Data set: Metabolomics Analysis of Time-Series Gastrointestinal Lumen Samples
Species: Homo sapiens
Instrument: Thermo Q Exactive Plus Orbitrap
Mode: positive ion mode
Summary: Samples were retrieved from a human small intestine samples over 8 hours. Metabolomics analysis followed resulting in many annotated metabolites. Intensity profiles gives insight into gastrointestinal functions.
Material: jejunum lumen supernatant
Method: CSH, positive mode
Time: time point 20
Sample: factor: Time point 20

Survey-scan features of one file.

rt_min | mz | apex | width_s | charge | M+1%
5.03 | 196.180 | 1.5e5 | 6 | - | -
5.04 | 140.998 | 1.2e5 | 22 | - | -
5.04 | 494.568 | 1.1e5 | 2 | - | -
5.04 | 462.875 | 1.0e5 | 2 | - | -
5.04 | 532.472 | 4.4e5 | 3 | 1 | 32
5.04 | 510.490 | 2.9e5 | 4 | 1 | 34
5.04 | 217.106 | 2.0e5 | 7 | - | -
5.04 | 258.151 | 1.3e5 | 7 | - | -
5.04 | 440.352 | 9.0e4 | 3 | - | -
5.05 | 214.145 | 5.4e5 | 3 | - | -
5.05 | 463.428 | 1.9e5 | 4 | 1 | 44
5.05 | 173.079 | 1.4e5 | 7 | - | -
5.05 | 492.479 | 9.6e4 | 3 | - | -
5.06 | 469.331 | 1.1e5 | 4 | - | -
5.07 | 418.370 | 3.8e5 | 3 | 1 | 38
5.07 | 354.896 | 1.1e5 | 4 | - | -
5.07 | 246.244 | 8.8e4 | 2 | - | -
5.09 | 180.103 | 1.1e5 | 5 | - | -
5.09 | 196.220 | 9.3e4 | 16 | - | -
5.10 | 164.137 | 1.0e5 | 3 | - | -
5.11 | 196.181 | 1.5e5 | 4 | - | -
5.11 | 214.075 | 4.8e5 | 25 | - | -
5.11 | 214.068 | 2.1e5 | 3 | - | -
5.11 | 214.120 | 1.1e5 | 7 | - | -
5.11 | 896.546 | 1.1e5 | 5 | - | -
5.11 | 143.155 | 9.3e4 | 8 | - | -
5.12 | 797.534 | 4.3e5 | 6 | 1 | 54
5.12 | 842.060 | 3.0e5 | 5 | - | -
5.12 | 775.647 | 2.7e5 | 4 | 1 | 28
5.12 | 801.546 | 1.9e5 | 2 | - | -
5.12 | 869.535 | 1.3e5 | 5 | - | -
5.13 | 1524.148 | 2.4e5 | 3 | 1 | 78
5.13 | 184.890 | 2.2e5 | 4 | - | -
5.13 | 802.550 | 2.1e5 | 5 | 2 | 116
5.13 | 350.256 | 2.0e5 | 5 | - | -
5.13 | 304.177 | 2.0e5 | 2 | - | -
5.13 | 1126.848 | 1.8e5 | 3 | 2 | 130
5.13 | 736.567 | 1.8e5 | 3 | 2 | 121
5.13 | 717.228 | 1.5e5 | 2 | - | -
5.13 | 944.542 | 1.4e5 | 6 | - | -
5.13 | 842.561 | 1.3e5 | 2 | - | -
5.14 | 179.400 | 5.6e5 | 4 | 2 | 12
5.14 | 184.074 | 4.8e5 | 4 | - | -
5.14 | 808.065 | 4.3e5 | 5 | - | -
5.14 | 179.646 | 4.0e5 | 4 | - | -
5.14 | 768.556 | 2.6e5 | 5 | 2 | 120
5.14 | 179.651 | 2.6e5 | 4 | - | -
5.14 | 1456.663 | 2.5e5 | 3 | - | -
5.14 | 728.584 | 1.5e5 | 2 | 2 | 46
5.14 | 1131.865 | 4.4e5 | 3 | 2 | 140
5.14 | 770.560 | 3.3e5 | 3 | 2 | 58
5.14 | 1434.180 | 3.3e5 | 3 | 1 | 116
5.14 | 799.536 | 2.3e5 | 4 | 1 | 28
5.14 | 804.553 | 2.2e5 | 7 | 2 | 79
5.14 | 1165.857 | 2.1e5 | 3 | 2 | 122
5.14 | 717.939 | 2.1e5 | 5 | - | -
5.14 | 125.000 | 1.6e5 | 3 | - | -
5.14 | 232.115 | 8.9e4 | 20 | - | -
5.15 | 841.558 | 2.7e5 | 6 | - | -
5.15 | 876.053 | 2.0e5 | 6 | - | -
5.16 | 836.543 | 1.6e5 | 5 | 2 | 103
5.17 | 943.539 | 2.4e5 | 6 | - | -
5.17 | 870.536 | 1.7e5 | 2 | 2 | 73
5.17 | 838.548 | 1.5e5 | 4 | - | -
5.17 | 197.168 | 1.1e5 | 21 | - | -
5.17 | 724.510 | 9.8e4 | 3 | - | -
5.18 | 933.511 | 1.4e5 | 4 | - | -
5.18 | 865.523 | 1.4e5 | 5 | - | -
5.19 | 436.329 | 1.6e5 | 15 | - | -
5.19 | 122.097 | 1.1e5 | 3 | - | -
5.21 | 196.181 | 1.7e5 | 4 | - | -
5.21 | 246.244 | 8.8e4 | 4 | - | -
5.21 | 172.134 | 8.9e4 | 2 | - | -
5.22 | 142.004 | 4.0e5 | 15 | - | -
5.22 | 214.116 | 2.1e5 | 2 | - | -
5.22 | 214.067 | 1.8e5 | 23 | - | -
5.22 | 124.087 | 1.1e5 | 4 | - | -
5.23 | 214.036 | 5.5e5 | 11 | - | -
5.23 | 183.195 | 1.0e5 | 3 | - | -
5.23 | 211.194 | 1.0e5 | 5 | - | -
5.23 | 708.515 | 3.8e5 | 4 | 1 | 44
5.23 | 694.499 | 3.5e5 | 4 | 1 | 50
5.23 | 239.226 | 1.6e5 | 16 | - | -
5.23 | 196.181 | 1.6e5 | 7 | - | -
5.23 | 608.397 | 1.3e5 | 2 | - | -
5.23 | 158.064 | 8.9e4 | 16 | - | -
5.24 | 652.452 | 2.7e5 | 3 | 1 | 48
5.24 | 586.441 | 1.9e5 | 4 | 1 | 60
5.24 | 673.546 | 1.8e5 | 3 | - | -
5.24 | 687.561 | 1.7e5 | 3 | - | -
5.24 | 624.420 | 1.5e5 | 3 | - | -
5.24 | 629.376 | 1.3e5 | 3 | - | -
5.24 | 631.499 | 1.2e5 | 4 | - | -
5.25 | 195.187 | 9.4e4 | 3 | - | -
5.26 | 213.228 | 1.6e5 | 8 | - | -
5.26 | 414.870 | 1.3e5 | 15 | - | -
5.26 | 196.119 | 1.1e5 | 2 | - | -
5.27 | 214.113 | 1.7e5 | 14 | - | -
5.27 | 607.393 | 1.6e5 | 4 | - | -
5.27 | 640.590 | 1.3e5 | 5 | - | -
5.27 | 478.846 | 1.3e5 | 4 | - | -
5.27 | 509.506 | 1.2e5 | 4 | - | -
5.27 | 366.375 | 1.0e5 | 4 | - | -
5.28 | 398.899 | 1.5e5 | 17 | - | -
5.28 | 158.020 | 9.7e4 | 3 | - | -
5.28 | 196.222 | 9.3e4 | 4 | - | -
5.28 | 512.506 | 8.7e4 | 2 | - | -
5.30 | 288.923 | 5.7e5 | 20 | - | -
5.30 | 225.210 | 2.3e5 | 20 | - | -
5.30 | 278.894 | 1.7e5 | 19 | - | -
5.30 | 237.077 | 1.2e5 | 6 | - | -
5.31 | 216.924 | 4.9e5 | 20 | - | -
5.31 | 258.151 | 1.5e5 | 13 | - | -
5.31 | 422.884 | 1.2e5 | 8 | - | -
5.31 | 196.157 | 8.9e4 | 15 | - | -
5.32 | 214.071 | 3.2e5 | 29 | - | -
5.32 | 220.935 | 2.7e5 | 20 | - | -
5.32 | 608.879 | 2.1e5 | 17 | - | -
5.33 | 214.065 | 1.4e5 | 7 | - | -
5.33 | 530.863 | 1.3e5 | 16 | - | -
5.33 | 213.233 | 1.2e5 | 4 | - | -
5.33 | 214.953 | 1.1e5 | 4 | - | -
5.33 | 227.956 | 9.2e4 | 4 | - | -
5.33 | 342.870 | 8.8e4 | 8 | - | -
5.33 | 318.242 | 2.4e5 | 19 | - | -
5.33 | 173.079 | 1.4e5 | 5 | - | -
5.33 | 434.019 | 1.0e5 | 1 | - | -
5.34 | 472.904 | 3.0e5 | 19 | - | -
5.35 | 258.099 | 2.0e5 | 52 | - | -
5.35 | 196.220 | 9.7e4 | 4 | - | -
5.36 | 356.911 | 2.9e5 | 20 | - | -
5.36 | 214.958 | 1.5e5 | 15 | - | -
5.36 | 198.197 | 1.4e5 | 15 | - | -
5.36 | 283.276 | 2.3e5 | 129 | - | -
5.36 | 598.850 | 1.4e5 | 14 | - | -
5.36 | 158.035 | 1.2e5 | 14 | - | -
5.36 | 140.998 | 1.1e5 | 7 | - | -
5.37 | 336.252 | 1.7e5 | 16 | - | -
5.37 | 546.488 | 1.6e5 | 3 | - | -
5.37 | 498.903 | 1.1e5 | 9 | - | -
5.37 | 214.116 | 1.1e5 | 9 | - | -
5.37 | 449.156 | 9.6e4 | 4 | - | -
5.38 | 803.547 | 3.8e5 | 13 | - | -
5.38 | 252.047 | 2.0e5 | 13 | - | -
5.38 | 556.863 | 1.1e5 | 10 | - | -
5.38 | 354.896 | 1.1e5 | 9 | - | -
5.38 | 128.954 | 1.1e5 | 2 | - | -
5.38 | 492.886 | 9.2e4 | 9 | - | -
5.38 | 378.300 | 8.7e4 | 3 | - | -
5.39 | 142.004 | 3.4e5 | 4 | - | -
5.39 | 415.274 | 2.4e5 | 21 | - | -
5.39 | 524.506 | 9.8e4 | 3 | - | -
5.39 | 214.058 | 9.4e4 | 5 | - | -
5.39 | 540.892 | 2.9e5 | 18 | - | -
5.39 | 576.499 | 1.4e5 | 4 | 1 | 27
5.39 | 198.135 | 9.4e4 | 5 | - | -
5.40 | 214.145 | 4.0e5 | 2 | - | -
5.40 | 198.198 | 1.4e5 | 5 | - | -
5.41 | 534.875 | 1.7e5 | 18 | - | -
5.41 | 297.291 | 1.5e5 | 10 | - | -
5.42 | 346.882 | 1.5e5 | 19 | - | -
5.42 | 396.422 | 1.0e5 | 3 | - | -
5.42 | 125.987 | 8.7e4 | 7 | - | -
5.42 | 430.245 | 1.9e5 | 20 | - | -
5.42 | 466.887 | 1.9e5 | 18 | - | -
5.42 | 524.846 | 1.2e5 | 4 | - | -
5.42 | 602.862 | 1.2e5 | 15 | - | -
5.42 | 124.087 | 8.9e4 | 6 | - | -
5.42 | 339.347 | 8.8e4 | 10 | - | -
5.43 | 352.899 | 2.8e5 | 19 | - | -
5.43 | 676.867 | 1.3e5 | 3 | - | -
5.43 | 140.069 | 1.2e5 | 4 | - | -
5.43 | 138.128 | 1.1e5 | 9 | - | -
5.43 | 304.262 | 1.0e5 | 5 | - | -
5.43 | 158.020 | 1.0e5 | 3 | - | -
5.43 | 198.958 | 9.1e4 | 6 | - | -
5.44 | 412.855 | 9.2e4 | 5 | - | -
5.45 | 430.915 | 5.6e5 | 19 | - | -
5.45 | 294.940 | 2.6e5 | 19 | - | -
5.45 | 218.921 | 2.1e5 | 18 | - | -
5.45 | 196.162 | 1.4e5 | 22 | - | -
5.45 | 284.911 | 1.1e5 | 7 | - | -
5.45 | 218.152 | 1.0e5 | 4 | - | -
5.46 | 420.887 | 3.3e5 | 19 | - | -
5.46 | 424.898 | 2.2e5 | 19 | - | -
5.46 | 488.874 | 1.9e5 | 17 | - | -
5.47 | 469.331 | 1.0e5 | 6 | - | -
5.48 | 142.004 | 3.4e5 | 7 | - | -
5.48 | 334.237 | 9.1e4 | 10 | - | -
5.48 | 320.257 | 3.5e5 | 20 | 1 | 11
5.48 | 158.965 | 2.7e5 | 20 | - | -
5.48 | 520.438 | 1.1e5 | 6 | - | -
5.49 | 214.075 | 5.4e5 | 41 | - | -
5.49 | 217.106 | 1.7e5 | 3 | - | -
5.49 | 200.953 | 9.8e4 | 5 | - | -
5.49 | 156.139 | 9.5e4 | 3 | - | -
5.50 | 196.120 | 1.1e5 | 12 | - | -
5.51 | 435.324 | 5.7e5 | 8 | - | -
5.51 | 449.339 | 2.7e5 | 3 | 1 | 31
5.51 | 217.099 | 8.9e4 | 3 | - | -
5.52 | 438.350 | 3.3e5 | 19 | - | -
5.52 | 212.075 | 3.1e5 | 148 | - | -
5.52 | 932.495 | 1.3e5 | 2 | - | -
5.52 | 921.463 | 9.1e4 | 3 | - | -
5.52 | 863.504 | 4.9e5 | 7 | 1 | 47
5.52 | 756.555 | 2.5e5 | 1 | - | -
5.52 | 422.328 | 1.6e5 | 4 | - | -
5.52 | 853.474 | 1.3e5 | 3 | - | -
5.52 | 548.470 | 1.3e5 | 7 | - | -
5.52 | 857.487 | 1.3e5 | 6 | - | -
5.52 | 397.380 | 1.2e5 | 4 | - | -
5.52 | 460.271 | 1.1e5 | 5 | - | -
5.52 | 278.249 | 9.8e4 | 7 | - | -
5.52 | 228.197 | 9.2e4 | 6 | - | -
5.52 | 344.337 | 9.0e4 | 7 | - | -
5.53 | 350.256 | 2.4e5 | 10 | - | -
5.53 | 359.328 | 2.2e5 | 6 | - | -
5.53 | 315.211 | 1.7e5 | 9 | - | -
5.53 | 383.365 | 1.4e5 | 7 | - | -
5.53 | 401.375 | 1.3e5 | 3 | - | -
5.53 | 1570.044 | 9.7e4 | 3 | - | -
5.54 | 494.413 | 2.7e5 | 10 | - | -
5.54 | 1181.779 | 2.1e5 | 5 | 1 | 85
5.54 | 1220.836 | 1.6e5 | 2 | - | -
5.54 | 1216.276 | 1.3e5 | 2 | - | -
5.54 | 357.313 | 1.2e5 | 6 | - | -
5.54 | 481.295 | 1.1e5 | 3 | - | -
5.54 | 187.127 | 1.1e5 | 8 | - | -
5.55 | 214.106 | 5.4e5 | 50 | - | -
5.55 | 343.333 | 3.8e5 | 8 | - | -
5.55 | 144.881 | 2.2e5 | 4 | - | -
5.55 | 192.140 | 2.0e5 | 2 | - | -
5.55 | 327.291 | 1.5e5 | 4 | - | -
5.55 | 789.501 | 1.3e5 | 5 | - | -
5.55 | 1524.078 | 3.8e5 | 4 | 1 | 88
5.55 | 241.175 | 2.5e5 | 23 | - | -
5.55 | 480.397 | 2.2e5 | 18 | - | -
5.55 | 824.641 | 1.7e5 | 3 | 1 | 72
5.55 | 294.244 | 1.6e5 | 9 | - | -
5.55 | 1519.121 | 1.6e5 | 2 | 1 | 76
5.55 | 144.885 | 1.6e5 | 5 | - | -
5.55 | 297.263 | 1.4e5 | 7 | - | -
5.55 | 192.146 | 1.2e5 | 2 | - | -
5.55 | 291.244 | 1.2e5 | 6 | - | -
5.55 | 145.133 | 9.2e4 | 4 | - | -
5.55 | 192.392 | 8.7e4 | 4 | - | -
5.56 | 300.146 | 4.7e5 | 151 | - | -
5.56 | 718.597 | 2.1e5 | 4 | - | -
5.56 | 576.537 | 2.1e5 | 4 | - | -
5.56 | 1568.039 | 2.0e5 | 4 | 1 | 106
5.56 | 450.360 | 1.9e5 | 8 | - | -
5.56 | 196.181 | 1.9e5 | 19 | - | -
5.56 | 298.275 | 1.7e5 | 8 | - | -
5.56 | 281.268 | 1.5e5 | 3 | - | -
5.56 | 197.168 | 1.2e5 | 20 | - | -
5.57 | 475.417 | 3.6e5 | 3 | - | -
5.57 | 1546.058 | 2.8e5 | 4 | 1 | 76
5.57 | 1182.280 | 2.5e5 | 2 | - | -
5.57 | 371.317 | 2.0e5 | 34 | - | -
5.57 | 562.522 | 2.0e5 | 3 | - | -
5.57 | 797.522 | 1.9e5 | 6 | - | -
5.57 | 158.035 | 1.3e5 | 11 | - | -
5.57 | 310.239 | 1.3e5 | 3 | - | -
5.58 | 1264.901 | 2.2e5 | 3 | 1 | 83
5.58 | 1221.834 | 1.9e5 | 4 | - | -
5.58 | 220.052 | 1.4e5 | 4 | - | -
5.58 | 419.354 | 1.2e5 | 2 | - | -
5.58 | 1278.916 | 1.2e5 | 3 | 1 | 102
5.58 | 534.454 | 1.1e5 | 7 | - | -
5.58 | 385.380 | 1.0e5 | 6 | - | -
5.59 | 260.152 | 1.0e5 | 4 | - | -
5.59 | 931.491 | 2.8e5 | 3 | - | -
5.59 | 341.318 | 2.6e5 | 10 | - | -
5.59 | 416.375 | 1.9e5 | 2 | - | -
5.59 | 142.160 | 1.1e5 | 4 | - | -
5.59 | 538.522 | 1.0e5 | 2 | - | -
5.59 | 239.150 | 9.2e4 | 21 | - | -
5.59 | 232.115 | 9.1e4 | 23 | - | -
5.60 | 465.379 | 2.8e5 | 16 | - | -
5.60 | 497.398 | 2.6e5 | 4 | 1 | 52
5.60 | 535.435 | 2.1e5 | 3 | - | -
5.60 | 225.197 | 1.7e5 | 9 | - | -
5.60 | 999.480 | 1.5e5 | 3 | - | -
5.60 | 855.474 | 9.5e4 | 2 | - | -
5.60 | 1235.850 | 9.1e4 | 3 | - | -
5.61 | 513.372 | 2.0e5 | 3 | 1 | 49
5.61 | 199.181 | 9.9e4 | 14 | - | -
5.61 | 1067.468 | 9.8e4 | 2 | - | -
5.62 | 1215.754 | 2.9e5 | 4 | 1 | 98
5.62 | 246.244 | 1.0e5 | 11 | - | -
5.62 | 449.339 | 2.6e5 | 6 | 1 | 18
5.62 | 214.958 | 1.6e5 | 8 | - | -
5.62 | 304.181 | 9.7e4 | 8 | - | -
5.63 | 187.062 | 3.3e5 | 55 | - | -
5.63 | 210.059 | 1.4e5 | 9 | - | -
5.64 | 158.191 | 1.2e5 | 16 | - | -
5.64 | 140.998 | 1.0e5 | 22 | - | -
5.64 | 198.237 | 8.7e4 | 17 | - | -
5.65 | 196.180 | 1.8e5 | 9 | - | -
5.65 | 196.162 | 1.5e5 | 8 | - | -
5.65 | 198.197 | 1.5e5 | 4 | - | -
5.65 | 523.603 | 1.2e5 | 4 | - | -
5.65 | 196.222 | 9.5e4 | 18 | - | -
5.66 | 561.528 | 1.4e5 | 2 | - | -
5.66 | 582.456 | 1.1e5 | 2 | - | -
5.67 | 566.483 | 5.1e5 | 3 | 1 | 34
5.67 | 522.600 | 3.2e5 | 4 | - | -
5.67 | 561.451 | 1.8e5 | 3 | - | -
5.67 | 352.248 | 9.4e4 | 8 | - | -
5.69 | 198.179 | 2.3e5 | 3 | - | -
5.69 | 195.187 | 9.6e4 | 5 | - | -
5.69 | 213.228 | 1.9e5 | 9 | - | -
5.70 | 563.470 | 2.3e5 | 4 | 1 | 38
5.70 | 242.122 | 2.2e5 | 152 | - | -
5.70 | 608.528 | 1.9e5 | 3 | 1 | 24
5.70 | 159.027 | 1.5e5 | 56 | - | -
5.70 | 585.451 | 1.1e5 | 2 | - | -
5.70 | 576.478 | 1.0e5 | 3 | - | -
5.70 | 469.331 | 9.7e4 | 4 | - | -
5.71 | 520.511 | 3.7e5 | 4 | 1 | 40
5.71 | 214.064 | 1.4e5 | 6 | - | -
5.71 | 639.643 | 9.5e4 | 3 | - | -
5.71 | 650.574 | 8.7e4 | 3 | - | -
5.72 | 352.899 | 3.1e5 | 25 | - | -
5.72 | 214.113 | 1.6e5 | 24 | - | -
5.72 | 178.135 | 1.1e5 | 5 | - | -
5.72 | 410.858 | 1.4e5 | 15 | - | -
5.72 | 198.196 | 1.4e5 | 4 | - | -
5.73 | 214.151 | 5.0e5 | 4 | - | -
5.73 | 140.069 | 1.4e5 | 2 | - | -
5.73 | 524.846 | 1.2e5 | 8 | - | -
5.73 | 950.781 | 1.1e5 | 4 | - | -
5.73 | 276.200 | 8.7e4 | 3 | - | -
5.74 | 180.160 | 1.2e5 | 8 | - | -
5.75 | 196.181 | 1.8e5 | 10 | - | -
5.75 | 237.077 | 1.6e5 | 12 | - | -
5.75 | 434.018 | 9.4e4 | 7 | - | -
5.76 | 540.892 | 2.7e5 | 24 | - | -
5.76 | 424.898 | 2.1e5 | 24 | - | -
5.76 | 218.921 | 1.9e5 | 24 | - | -
5.76 | 692.838 | 8.9e4 | 14 | - | -
5.77 | 556.863 | 8.8e4 | 6 | - | -
5.78 | 356.911 | 2.9e5 | 25 | - | -
5.78 | 211.195 | 1.4e5 | 12 | - | -
5.78 | 336.252 | 1.8e5 | 25 | - | -
5.78 | 214.065 | 1.6e5 | 8 | - | -
5.78 | 158.020 | 1.1e5 | 3 | - | -
5.78 | 334.237 | 1.0e5 | 5 | - | -
5.78 | 149.060 | 8.8e4 | 2 | - | -
5.79 | 196.122 | 9.3e4 | 6 | - | -
5.80 | 587.467 | 2.0e5 | 5 | 1 | 21
5.80 | 159.027 | 1.4e5 | 5 | - | -
5.80 | 138.092 | 1.2e5 | 2 | - | -
5.81 | 214.110 | 3.4e5 | 15 | - | -
5.81 | 186.222 | 1.3e5 | 3 | - | -
5.81 | 745.624 | 1.3e5 | 3 | - | -
5.81 | 284.911 | 1.2e5 | 5 | - | -
5.82 | 216.924 | 5.7e5 | 25 | - | -
5.82 | 320.257 | 4.0e5 | 24 | 1 | 23
5.82 | 586.520 | 3.6e5 | 4 | 1 | 36
5.82 | 158.965 | 3.1e5 | 25 | - | -
5.82 | 294.940 | 2.9e5 | 25 | - | -
5.82 | 564.537 | 2.9e5 | 3 | - | -
5.82 | 217.106 | 2.3e5 | 24 | - | -
5.82 | 466.887 | 2.0e5 | 23 | - | -
5.82 | 397.380 | 1.0e5 | 2 | - | -
5.83 | 159.027 | 1.0e5 | 2 | - | -
5.85 | 158.020 | 1.2e5 | 3 | - | -
5.85 | 416.375 | 9.9e4 | 4 | - | -
5.86 | 472.904 | 3.5e5 | 25 | - | -
5.86 | 547.348 | 2.5e5 | 4 | 1 | 38
5.86 | 675.456 | 2.2e5 | 3 | 1 | 52
5.86 | 196.160 | 1.6e5 | 26 | - | -
5.86 | 258.151 | 1.6e5 | 16 | - | -
5.86 | 210.059 | 1.2e5 | 11 | - | -
5.86 | 422.328 | 1.2e5 | 7 | - | -
5.86 | 748.546 | 1.0e5 | 2 | - | -
5.87 | 720.515 | 5.6e5 | 4 | 1 | 45
5.87 | 488.875 | 2.5e5 | 24 | - | -
5.87 | 187.058 | 2.2e5 | 52 | - | -
5.87 | 173.079 | 1.9e5 | 19 | - | -
5.87 | 346.882 | 1.7e5 | 18 | - | -
5.87 | 936.753 | 1.6e5 | 4 | 1 | 63
5.87 | 977.619 | 1.5e5 | 3 | - | -
5.87 | 964.785 | 1.3e5 | 6 | - | -
5.87 | 164.137 | 1.0e5 | 2 | - | -
5.87 | 198.136 | 8.7e4 | 9 | - | -
5.88 | 776.578 | 5.5e5 | 4 | 1 | 58
5.88 | 252.047 | 2.3e5 | 21 | - | -
5.88 | 603.315 | 2.0e5 | 4 | 1 | 56
5.88 | 138.128 | 1.3e5 | 8 | - | -
5.88 | 676.867 | 9.4e4 | 4 | - | -
5.88 | 227.207 | 8.8e4 | 3 | - | -
5.88 | 941.710 | 2.2e5 | 7 | - | -
5.88 | 534.875 | 1.7e5 | 25 | - | -
5.89 | 414.870 | 1.3e5 | 15 | - | -
5.90 | 200.953 | 9.6e4 | 9 | - | -
5.91 | 498.903 | 1.2e5 | 13 | - | -
5.91 | 668.622 | 2.3e5 | 4 | 1 | 40
5.91 | 942.712 | 1.5e5 | 5 | - | -
